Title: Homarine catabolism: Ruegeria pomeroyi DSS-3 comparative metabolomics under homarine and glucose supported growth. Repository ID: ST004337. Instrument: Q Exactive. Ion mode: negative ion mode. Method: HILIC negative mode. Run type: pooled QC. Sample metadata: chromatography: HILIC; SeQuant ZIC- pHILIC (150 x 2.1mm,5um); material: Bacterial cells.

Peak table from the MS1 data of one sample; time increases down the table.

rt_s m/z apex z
4 101.0344 3.6e5 -
4 154.0612 3.6e5 -
4 71.0126 3.2e5 -
4 157.0510 3.2e5 -
4 112.9980 3.0e5 -
4 112.0140 2.5e5 -
4 116.0341 2.4e5 -
4 112.0504 2.3e5 -
4 140.0343 1.5e5 -
4 148.0143 1.4e5 -
4 115.0025 1.4e5 -
4 102.0548 1.3e5 -
4 121.0275 1.3e5 -
4 93.0194 1.2e5 -
4 128.0090 1.2e5 -
4 89.0231 1.1e5 -
4 71.0238 9.9e4 -
4 101.9820 8.5e4 -
4 142.0498 8.1e4 -
4 143.0350 8.0e4 -
4 169.0509 7.7e4 -
4 70.0285 7.2e4 -
4 123.0076 6.3e4 -
4 128.0341 4.1e5 -
4 87.0187 3.5e5 -
4 117.0180 2.1e5 -
4 115.0389 2.0e5 -
4 115.0501 1.8e5 -
4 87.0439 1.6e5 -
4 158.0074 1.1e5 -
4 129.0181 8.8e4 -
4 129.0546 7.3e4 -
6 78.9910 7.3e4 -
7 96.0078 3.9e5 -
7 88.0027 3.9e5 -
7 111.0188 2.9e5 -
7 99.0187 2.8e5 -
7 95.0238 2.7e5 -
7 87.0075 2.2e5 -
7 107.0238 2.1e5 -
7 114.0185 2.1e5 -
7 122.0348 1.8e5 -
7 125.0345 1.6e5 -
7 108.0192 1.6e5 -
7 100.0027 1.5e5 -
7 93.0081 1.5e5 -
7 113.0344 1.2e5 -
7 84.0079 1.2e5 -
7 112.0028 1.1e5 -
7 110.0235 9.4e4 -
7 137.0346 8.9e4 -
7 94.9918 7.9e4 -
7 102.0184 7.3e4 -
7 99.0075 7.1e4 -
7 115.0388 6.9e4 -
7 126.0297 6.5e4 -
7 117.9274 3.9e5 -
7 311.2956 3.5e5 1
7 82.9529 3.4e5 -
7 101.0231 2.7e5 -
7 97.0394 1.9e5 -
7 114.9328 1.6e5 -
7 88.9867 1.4e5 -
7 281.2485 1.4e5 1
7 103.0024 1.3e5 -
7 112.0140 1.2e5 -
7 99.9245 1.2e5 -
7 96.0554 9.7e4 -
7 139.9370 9.5e4 -
7 100.0391 9.1e4 -
7 269.2485 8.7e4 -
7 118.9257 8.5e4 -
7 297.2434 8.4e4 -
7 299.2589 7.9e4 -
7 71.0126 7.0e4 -
7 121.0284 7.0e4 -
7 216.8532 7.0e4 -
7 112.0392 6.8e4 -
7 339.3266 6.5e4 -
7 109.9408 6.4e4 -
7 116.0341 6.3e4 -
7 367.3578 6.3e4 -
7 115.9195 6.1e4 -
7 127.0501 6.0e4 -
7 105.0445 2.0e5 -
7 93.0333 1.9e5 -
7 134.8935 1.8e5 -
7 87.0187 1.1e5 -
7 115.0025 8.8e4 -
7 227.2012 8.7e4 1
7 72.0078 8.1e4 -
7 88.0391 7.3e4 -
8 194.9052 3.2e5 -
8 68.0129 2.6e5 -
8 123.0552 1.7e5 1
8 112.9843 1.5e5 -
8 111.0551 1.2e5 -
8 272.8832 8.2e4 1
8 96.9588 3.3e5 -
8 184.0066 1.7e5 -
8 87.0438 1.2e5 -
8 73.0282 1.2e5 -
8 61.0169 8.1e4 -
8 82.0285 2.2e5 -
8 110.0347 2.0e5 -
8 136.0505 1.7e5 -
8 148.0506 1.4e5 -
8 171.0667 1.3e5 1
8 108.0554 1.0e5 -
8 67.0289 6.4e4 -
9 132.0556 3.8e5 -
9 120.0555 2.5e5 -
9 130.0399 1.8e5 -
9 133.0508 1.7e5 -
9 105.0445 1.6e5 -
9 118.0398 1.4e5 -
9 157.0510 1.1e5 1
9 175.0617 7.2e4 -
9 112.9980 2.1e5 -
9 128.0341 1.7e5 -
9 92.0246 1.5e5 -
10 85.0394 8.8e4 -
10 99.0551 7.3e4 -
10 108.0190 7.0e4 -
10 121.0507 1.9e5 -
10 110.0351 1.6e5 -
10 131.0353 1.3e5 -
10 92.0241 3.3e5 -
10 124.0504 1.3e5 -
10 122.0348 1.1e5 -
14 61.0165 6.5e4 -
14 147.0666 1.3e5 -
14 90.0084 8.5e4 -
15 82.0399 3.1e5 -
15 85.0282 1.4e5 -
15 107.0431 1.7e5 -
15 99.0187 1.1e5 -
15 146.0713 6.0e4 -
16 98.9478 3.7e5 -
16 88.0027 1.5e5 -
16 102.0548 9.5e4 -
16 85.0282 1.3e5 -
16 88.0027 1.6e5 -
17 214.0797 1.0e5 -
17 91.0207 8.7e4 -
17 61.0167 8.1e4 -
17 93.0333 1.3e5 -
19 122.0347 1.1e5 -
20 80.9639 3.2e5 -
20 86.0234 2.4e5 1
20 61.0171 8.2e4 -
21 107.0431 2.4e5 -
21 162.0775 7.1e4 -
22 61.0166 7.9e4 -
22 98.9477 3.3e5 -
23 120.0555 2.2e5 -
23 93.0081 7.5e4 -
23 162.0663 6.7e4 -
24 205.1591 1.5e5 -
24 101.0595 9.9e4 -
25 61.0167 7.4e4 -
25 105.0445 2.1e5 -
25 118.0398 1.3e5 -
25 90.0084 7.5e4 -
26 61.1153 7.2e4 -
27 132.0555 3.5e5 -
27 145.0509 2.2e5 -
27 107.0431 1.8e5 -
27 121.0507 1.7e5 -
27 134.0348 1.5e5 -
27 150.0662 1.1e5 -
27 159.0666 1.0e5 -
27 122.0347 1.0e5 -
27 108.0554 9.3e4 -
27 138.0661 9.3e4 -
27 173.0822 6.8e4 -
27 61.0164 6.8e4 -
27 144.0556 6.1e4 -
27 124.0504 1.3e5 -
27 163.0615 1.2e5 -
27 66.0084 1.1e5 -
27 107.0238 9.3e4 -
27 121.0395 6.2e4 -
28 158.0072 1.3e5 -
29 136.0505 1.5e5 -
29 61.0167 9.6e4 -
30 61.0172 7.8e4 -
30 98.9477 3.7e5 -
30 92.0241 2.7e5 -
30 86.0234 2.2e5 -
30 107.0431 1.7e5 -
30 121.0507 1.6e5 -
30 99.0187 1.1e5 -
30 122.0347 8.8e4 -
30 186.0776 8.6e4 -
30 135.0664 7.1e4 -
30 108.0190 6.5e4 -
30 134.0712 5.9e4 -
30 112.9980 1.1e5 -
32 61.0006 8.2e4 -
32 91.0288 3.5e5 -
32 136.0504 1.2e5 -
32 122.0347 8.1e4 -
37 98.9477 3.6e5 -
37 128.0341 1.3e5 -
37 91.0288 3.4e5 -
37 61.0165 1.7e5 -
37 61.0173 1.0e5 -
38 80.9639 2.2e5 -
39 199.1697 7.5e4 -
39 96.9761 1.4e5 -
40 98.9477 3.9e5 -
40 100.9843 6.5e4 -
40 91.0288 3.3e5 -
40 110.0347 1.6e5 -
40 136.0505 1.3e5 -
40 122.0347 8.3e4 -
41 61.0165 1.4e5 -
41 84.0078 6.2e4 -
41 61.0170 9.2e4 -
41 82.0399 2.7e5 -
42 96.9761 1.2e5 -
43 122.0346 6.2e4 -
45 114.0184 6.6e4 -
47 80.9639 2.1e5 -
48 96.9761 1.3e5 -
48 91.0288 3.6e5 -
48 132.0555 2.9e5 -
48 120.0555 2.0e5 1
48 107.0431 1.6e5 -
48 121.0507 1.5e5 -
48 122.0347 9.0e4 -
49 96.9761 1.4e5 -
50 82.0397 3.6e5 -
50 86.0234 2.0e5 -
50 61.0168 9.8e4 -
50 66.0084 9.0e4 -
50 61.0010 6.6e4 -
53 121.0507 1.5e5 -
55 61.0162 8.2e4 -
55 95.9789 2.4e5 -
56 91.0288 3.7e5 -
57 61.0167 1.4e5 -
58 91.0288 3.6e5 -
59 61.0006 8.5e4 -
59 98.9477 3.7e5 -
61 132.0555 3.4e5 -
62 61.0166 1.4e5 -
63 96.9761 1.6e5 -
63 98.9477 3.7e5 -
63 80.9639 1.9e5 -
63 112.9980 8.9e4 -
64 61.0172 8.7e4 -
67 221.1541 6.4e4 -
67 91.0288 3.1e5 -
67 132.0555 2.5e5 -
67 86.0234 1.7e5 -
67 120.0554 1.5e5 1
67 136.0505 1.2e5 -
67 122.0347 7.8e4 -
67 66.0084 7.4e4 -
67 82.0399 2.5e5 -
69 128.0341 9.5e4 -
69 61.0006 7.7e4 -
69 98.9477 4.0e5 -
69 61.0166 1.0e5 -
70 61.0170 8.3e4 -
71 98.9477 3.7e5 -
71 80.9639 1.9e5 -
72 109.0394 3.5e5 -
73 96.9761 1.6e5 -
73 66.0084 8.1e4 -
73 122.0347 7.6e4 -
74 91.0288 3.0e5 -
74 120.0555 1.8e5 -
74 61.0166 1.0e5 -
74 116.9273 2.2e5 -
75 265.1478 1.7e5 -
75 365.0600 1.2e5 -
75 426.9673 1.2e5 1
75 214.0797 9.1e4 -
75 417.0220 1.2e5 -
76 98.9477 3.3e5 -
76 401.0270 1.1e5 -
76 96.9761 1.6e5 -
76 567.2287 2.5e5 1
76 481.0344 6.9e4 -
77 611.2548 1.9e5 -
77 315.0635 1.2e5 1
77 351.0445 3.6e5 -
77 61.0166 1.6e5 -
78 186.0776 9.0e4 -
78 91.0288 4.1e5 -
78 82.0398 3.7e5 -
78 132.0555 3.4e5 1
78 92.0241 2.8e5 -
78 107.0431 2.2e5 -
78 82.0285 1.9e5 -
78 120.0554 1.9e5 1
78 105.0445 1.8e5 -
78 136.0505 1.5e5 -
78 163.0615 1.1e5 -
78 66.0084 9.8e4 -
78 122.0347 9.3e4 -
78 108.0554 7.9e4 -
78 90.0084 7.4e4 -
78 138.0661 7.0e4 -
78 111.0187 6.1e4 -
78 146.0712 6.1e4 -
78 337.0149 8.0e4 -
79 301.0477 2.3e5 -
79 116.9273 2.1e5 -
79 98.9477 3.4e5 -
79 287.0322 9.9e4 -
79 61.0166 8.7e4 -
80 353.0097 1.5e5 1
81 61.0173 9.0e4 -
81 293.1756 2.0e5 1
81 237.0350 1.5e5 -
82 86.0234 1.8e5 -
82 123.0551 1.2e5 -
82 248.0797 9.4e4 -
83 105.0445 1.7e5 -
83 114.0184 6.8e4 -
84 61.0166 8.4e4 -
84 401.0874 9.3e4 -
85 71.0125 6.1e4 -
85 98.9477 3.5e5 -
85 162.9814 9.0e4 -
86 171.1381 1.5e5 1
86 173.1174 9.2e4 -
86 158.1257 8.0e4 -
87 107.0431 2.2e5 -
87 66.0084 8.1e4 -
88 98.9477 3.5e5 -
88 61.0167 9.1e4 -
88 61.0168 6.3e4 -
89 288.9973 1.1e5 -
89 199.1333 2.4e5 -
90 214.0798 9.6e4 -
91 98.9477 3.9e5 -
91 319.1395 1.4e5 -
92 96.9761 1.7e5 -
93 61.0165 7.7e4 -
93 185.1174 6.6e4 -
93 365.2541 6.1e4 1
94 179.0340 6.5e4 -
94 61.0177 6.3e4 -
95 91.0288 3.2e5 -
95 227.0918 1.1e5 -
95 61.1153 6.2e4 -
96 103.0387 8.9e4 -
96 82.0397 2.6e5 -
96 111.0551 9.0e4 -
97 61.0167 8.0e4 -
98 61.0169 9.1e4 -
98 197.0812 6.7e4 -
98 113.0756 1.2e5 -
98 242.1757 6.2e4 -
99 109.0394 3.5e5 -
99 215.0735 1.2e5 -
99 165.0399 1.7e5 -
99 130.0943 7.9e4 -
100 171.1017 2.3e5 1
101 214.0797 1.0e5 -
102 61.0006 9.1e4 -
102 333.1189 8.5e4 -
102 98.9477 3.8e5 -
102 95.9788 2.8e5 -
102 116.9273 2.2e5 -
102 61.0163 9.8e4 -
103 121.0507 3.0e5 -
103 120.0554 2.3e5 1
103 118.0398 1.9e5 -
103 133.0507 1.8e5 -
103 135.0664 1.6e5 -
103 163.0615 1.4e5 -
103 147.0665 1.4e5 -
103 122.0347 1.2e5 -
103 175.0616 1.0e5 -
103 177.0772 8.8e4 -
103 144.0556 7.1e4 -
103 91.0288 3.8e5 -
103 82.0397 2.9e5 -
103 123.0551 1.4e5 -
103 110.0347 1.3e5 -
103 136.0504 1.2e5 -
103 66.0084 9.1e4 -
103 108.0554 7.8e4 -
103 93.0081 6.4e4 -
103 108.0190 6.3e4 -
104 98.9477 3.7e5 -
104 96.9761 1.8e5 -
104 381.0887 1.2e5 -
104 207.0115 8.0e4 -
104 112.9980 6.5e4 -
107 122.0347 8.0e4 -
108 217.0417 7.6e4 -
108 95.9788 2.8e5 -
108 255.0871 6.8e4 -
